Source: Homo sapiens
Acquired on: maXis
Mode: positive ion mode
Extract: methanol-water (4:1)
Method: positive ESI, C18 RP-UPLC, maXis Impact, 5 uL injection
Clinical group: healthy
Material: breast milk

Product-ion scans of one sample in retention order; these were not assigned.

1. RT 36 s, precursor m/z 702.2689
[
pico m/z 127.0377, int. 59
pico m/z 145.0493, int. 123
pico m/z 163.0595, int. 416
pico m/z 272.0649, int. 80
pico m/z 281.0713, int. 70
pico m/z 325.1110, int. 138
pico m/z 343.1226, int. 51
pico m/z 353.0913, int. 161
pico m/z 362.0982, int. 1000
pico m/z 365.1054, int. 144
]

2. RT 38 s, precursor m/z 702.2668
[
pico m/z 145.0490, int. 152
pico m/z 163.0595, int. 388
pico m/z 263.0577, int. 44
pico m/z 272.0669, int. 96
pico m/z 281.0705, int. 81
pico m/z 325.1141, int. 123
pico m/z 353.0912, int. 167
pico m/z 362.0966, int. 1000
pico m/z 363.0994, int. 56
pico m/z 365.1056, int. 190
]

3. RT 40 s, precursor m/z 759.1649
[
pico m/z 261.0267, int. 310
pico m/z 279.0427, int. 520
pico m/z 321.0493, int. 596
pico m/z 322.0511, int. 192
pico m/z 417.0481, int. 287
pico m/z 435.0532, int. 430
pico m/z 437.0547, int. 216
pico m/z 483.0988, int. 1000
pico m/z 484.1105, int. 173
pico m/z 603.1436, int. 534
]

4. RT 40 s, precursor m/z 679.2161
[
pico m/z 321.0476, int. 107
pico m/z 337.1110, int. 89
pico m/z 353.0988, int. 43
pico m/z 365.1053, int. 1000
pico m/z 366.1117, int. 184
pico m/z 367.1129, int. 38
pico m/z 385.0135, int. 31
pico m/z 436.1373, int. 60
pico m/z 453.3237, int. 32
pico m/z 516.0511, int. 32
]

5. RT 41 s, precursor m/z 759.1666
[
pico m/z 261.0301, int. 278
pico m/z 279.0396, int. 365
pico m/z 321.0513, int. 681
pico m/z 365.1105, int. 143
pico m/z 417.0439, int. 324
pico m/z 419.0527, int. 118
pico m/z 435.0580, int. 369
pico m/z 483.1048, int. 1000
pico m/z 603.1431, int. 446
pico m/z 604.1438, int. 103
]

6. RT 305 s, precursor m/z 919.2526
[
pico m/z 183.1472, int. 422
pico m/z 198.1249, int. 262
pico m/z 211.1445, int. 293
pico m/z 226.1185, int. 1000
pico m/z 227.1220, int. 241
pico m/z 354.1838, int. 223
pico m/z 436.2524, int. 264
pico m/z 598.2978, int. 196
pico m/z 624.3732, int. 241
pico m/z 640.3810, int. 234
]

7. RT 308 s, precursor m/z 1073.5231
[
pico m/z 183.1469, int. 502
pico m/z 211.1432, int. 446
pico m/z 212.1479, int. 275
pico m/z 226.1172, int. 1000
pico m/z 323.1676, int. 256
pico m/z 327.1612, int. 249
pico m/z 436.2515, int. 419
pico m/z 511.2860, int. 305
pico m/z 598.2980, int. 346
pico m/z 640.3738, int. 360
]

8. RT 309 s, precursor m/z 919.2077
[
pico m/z 115.0842, int. 250
pico m/z 129.1028, int. 229
pico m/z 183.1479, int. 684
pico m/z 198.1254, int. 264
pico m/z 211.1468, int. 400
pico m/z 226.1186, int. 1000
pico m/z 323.1704, int. 368
pico m/z 354.1779, int. 357
pico m/z 511.2912, int. 358
pico m/z 624.3713, int. 269
]

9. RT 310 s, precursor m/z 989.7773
[
pico m/z 183.1483, int. 769
pico m/z 198.1251, int. 286
pico m/z 211.1432, int. 658
pico m/z 226.1180, int. 1000
pico m/z 323.1695, int. 409
pico m/z 327.1646, int. 282
pico m/z 436.2527, int. 305
pico m/z 598.3091, int. 285
pico m/z 640.3782, int. 408
pico m/z 697.3646, int. 273
]

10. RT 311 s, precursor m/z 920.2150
[
pico m/z 110.0706, int. 354
pico m/z 183.1504, int. 397
pico m/z 198.1257, int. 451
pico m/z 211.1445, int. 523
pico m/z 217.1327, int. 269
pico m/z 226.1173, int. 1000
pico m/z 323.1742, int. 388
pico m/z 356.1971, int. 249
pico m/z 624.3640, int. 357
pico m/z 753.4377, int. 266
]

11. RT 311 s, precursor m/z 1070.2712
[
pico m/z 183.1490, int. 370
pico m/z 211.1421, int. 292
pico m/z 226.1171, int. 1000
pico m/z 323.1700, int. 254
pico m/z 436.2573, int. 310
pico m/z 511.2825, int. 208
pico m/z 598.3033, int. 237
pico m/z 624.3704, int. 224
pico m/z 640.3798, int. 237
pico m/z 640.8857, int. 210
]

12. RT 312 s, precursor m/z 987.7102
[
pico m/z 110.0702, int. 284
pico m/z 183.1518, int. 360
pico m/z 211.1454, int. 266
pico m/z 226.1204, int. 1000
pico m/z 257.1216, int. 260
pico m/z 323.1737, int. 404
pico m/z 327.1658, int. 251
pico m/z 511.2823, int. 261
pico m/z 624.3708, int. 295
pico m/z 640.3717, int. 460
]

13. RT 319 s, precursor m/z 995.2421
[
pico m/z 101.0696, int. 173
pico m/z 115.0851, int. 211
pico m/z 183.1481, int. 368
pico m/z 198.1226, int. 272
pico m/z 207.1120, int. 225
pico m/z 211.1429, int. 270
pico m/z 226.1174, int. 1000
pico m/z 268.1639, int. 173
pico m/z 323.1693, int. 186
pico m/z 339.2015, int. 165
]

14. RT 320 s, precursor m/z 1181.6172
[
pico m/z 183.1503, int. 299
pico m/z 198.1228, int. 195
pico m/z 226.1171, int. 1000
pico m/z 268.1657, int. 254
pico m/z 323.1707, int. 192
pico m/z 367.2361, int. 211
pico m/z 436.2561, int. 337
pico m/z 511.2843, int. 239
pico m/z 598.3036, int. 194
pico m/z 1143.6432, int. 255
]

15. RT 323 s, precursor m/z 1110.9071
[
pico m/z 183.1491, int. 571
pico m/z 198.1245, int. 270
pico m/z 211.1420, int. 552
pico m/z 226.1179, int. 1000
pico m/z 243.1476, int. 252
pico m/z 323.1721, int. 345
pico m/z 340.1672, int. 312
pico m/z 354.1745, int. 263
pico m/z 436.2599, int. 307
pico m/z 453.2455, int. 320
]

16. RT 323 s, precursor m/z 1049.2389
[
pico m/z 183.1478, int. 558
pico m/z 197.1267, int. 260
pico m/z 198.1247, int. 335
pico m/z 211.1437, int. 263
pico m/z 226.1217, int. 1000
pico m/z 226.1542, int. 271
pico m/z 354.1786, int. 286
pico m/z 410.2378, int. 229
pico m/z 453.2474, int. 296
pico m/z 566.3278, int. 230
]

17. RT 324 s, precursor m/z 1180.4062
[
pico m/z 183.1496, int. 280
pico m/z 211.1450, int. 570
pico m/z 226.1166, int. 1000
pico m/z 323.1708, int. 311
pico m/z 327.1647, int. 264
pico m/z 410.2427, int. 336
pico m/z 436.2589, int. 322
pico m/z 624.3724, int. 258
pico m/z 862.4771, int. 297
pico m/z 1144.6654, int. 265
]

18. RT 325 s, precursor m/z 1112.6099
[
pico m/z 169.1332, int. 342
pico m/z 183.1479, int. 332
pico m/z 211.1446, int. 565
pico m/z 226.1190, int. 1000
pico m/z 268.1704, int. 293
pico m/z 282.1779, int. 278
pico m/z 323.1711, int. 290
pico m/z 354.1764, int. 325
pico m/z 436.2528, int. 291
pico m/z 624.3647, int. 251
]

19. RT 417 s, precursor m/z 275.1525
[
pico m/z 110.9775, int. 30
pico m/z 183.0739, int. 34
pico m/z 201.0906, int. 30
pico m/z 223.1532, int. 38
pico m/z 239.1307, int. 226
pico m/z 240.1312, int. 66
pico m/z 256.2540, int. 53
pico m/z 257.1405, int. 295
pico m/z 258.1479, int. 61
pico m/z 275.1523, int. 1000
]

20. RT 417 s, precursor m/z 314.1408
[
pico m/z 105.0345, int. 48
pico m/z 109.0666, int. 56
pico m/z 136.9614, int. 49
pico m/z 149.0598, int. 147
pico m/z 175.0599, int. 51
pico m/z 239.1302, int. 199
pico m/z 257.1472, int. 130
pico m/z 275.1522, int. 1000
pico m/z 276.1558, int. 80
pico m/z 293.1634, int. 417
]

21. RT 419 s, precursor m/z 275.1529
[
pico m/z 102.9721, int. 31
pico m/z 149.0223, int. 57
pico m/z 239.1342, int. 154
pico m/z 240.1300, int. 30
pico m/z 250.1240, int. 23
pico m/z 257.1411, int. 260
pico m/z 257.2939, int. 24
pico m/z 258.1426, int. 31
pico m/z 259.1448, int. 28
pico m/z 275.1555, int. 1000
]

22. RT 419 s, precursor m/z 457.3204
[
pico m/z 156.0557, int. 69
pico m/z 257.1426, int. 189
pico m/z 259.1837, int. 80
pico m/z 275.1542, int. 1000
pico m/z 276.1522, int. 100
pico m/z 277.1890, int. 63
pico m/z 293.1620, int. 676
pico m/z 294.1731, int. 75
pico m/z 311.1778, int. 77
pico m/z 405.1278, int. 53
]

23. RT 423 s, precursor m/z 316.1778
[
pico m/z 84.9575, int. 87
pico m/z 105.0329, int. 216
pico m/z 137.0489, int. 87
pico m/z 149.0591, int. 529
pico m/z 166.0058, int. 86
pico m/z 239.1328, int. 160
pico m/z 257.1410, int. 318
pico m/z 271.0945, int. 86
pico m/z 275.1507, int. 1000
pico m/z 293.1651, int. 604
]

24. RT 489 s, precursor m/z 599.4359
[
pico m/z 127.1498, int. 43
pico m/z 319.1951, int. 422
pico m/z 320.2015, int. 102
pico m/z 337.2042, int. 1000
pico m/z 338.2096, int. 260
pico m/z 338.9769, int. 43
pico m/z 339.2069, int. 79
pico m/z 339.2947, int. 44
pico m/z 355.2132, int. 242
pico m/z 532.9158, int. 52
]

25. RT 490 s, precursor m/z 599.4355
[
pico m/z 191.0008, int. 29
pico m/z 319.1906, int. 202
pico m/z 320.2038, int. 57
pico m/z 321.2301, int. 37
pico m/z 337.2047, int. 1000
pico m/z 337.2597, int. 41
pico m/z 338.2081, int. 161
pico m/z 355.2136, int. 202
pico m/z 356.2213, int. 43
pico m/z 427.2900, int. 39
]

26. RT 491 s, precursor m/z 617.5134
[
pico m/z 122.0341, int. 283
pico m/z 165.0241, int. 320
pico m/z 184.0719, int. 415
pico m/z 199.0287, int. 329
pico m/z 210.9359, int. 263
pico m/z 335.1664, int. 526
pico m/z 337.1628, int. 667
pico m/z 477.9845, int. 333
pico m/z 552.1511, int. 261
pico m/z 617.5079, int. 1000
]

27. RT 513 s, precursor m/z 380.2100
[
pico m/z 131.0026, int. 267
pico m/z 140.9861, int. 380
pico m/z 161.0096, int. 298
pico m/z 170.9966, int. 487
pico m/z 174.9900, int. 441
pico m/z 185.0109, int. 579
pico m/z 189.0058, int. 1000
pico m/z 199.0287, int. 275
pico m/z 201.0226, int. 214
pico m/z 203.0207, int. 468
]

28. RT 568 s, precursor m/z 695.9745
[
pico m/z 79.0521, int. 392
pico m/z 203.1354, int. 592
pico m/z 262.2545, int. 1000
pico m/z 313.1996, int. 626
pico m/z 341.1882, int. 642
pico m/z 473.2777, int. 441
pico m/z 475.2837, int. 555
pico m/z 533.3305, int. 585
pico m/z 591.3654, int. 672
pico m/z 649.4180, int. 826
]

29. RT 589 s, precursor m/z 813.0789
[
pico m/z 175.1371, int. 104
pico m/z 184.0726, int. 1000
pico m/z 389.2642, int. 95
pico m/z 447.2929, int. 108
pico m/z 505.3282, int. 154
pico m/z 563.3722, int. 100
pico m/z 564.3917, int. 76
pico m/z 621.4220, int. 164
pico m/z 677.4352, int. 91
pico m/z 679.4567, int. 83
]

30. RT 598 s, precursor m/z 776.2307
[
pico m/z 223.0649, int. 299
pico m/z 225.0406, int. 178
pico m/z 285.0109, int. 221
pico m/z 299.0617, int. 338
pico m/z 341.0211, int. 174
pico m/z 355.0717, int. 1000
pico m/z 356.0714, int. 408
pico m/z 359.0284, int. 377
pico m/z 371.0997, int. 342
pico m/z 429.0871, int. 149
]

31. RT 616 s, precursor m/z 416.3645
[
pico m/z 122.0696, int. 36
pico m/z 123.0780, int. 29
pico m/z 150.0676, int. 128
pico m/z 151.0743, int. 1000
pico m/z 152.0806, int. 163
pico m/z 164.0831, int. 32
pico m/z 177.0879, int. 93
pico m/z 191.1077, int. 152
pico m/z 205.1263, int. 35
pico m/z 416.3644, int. 237
]
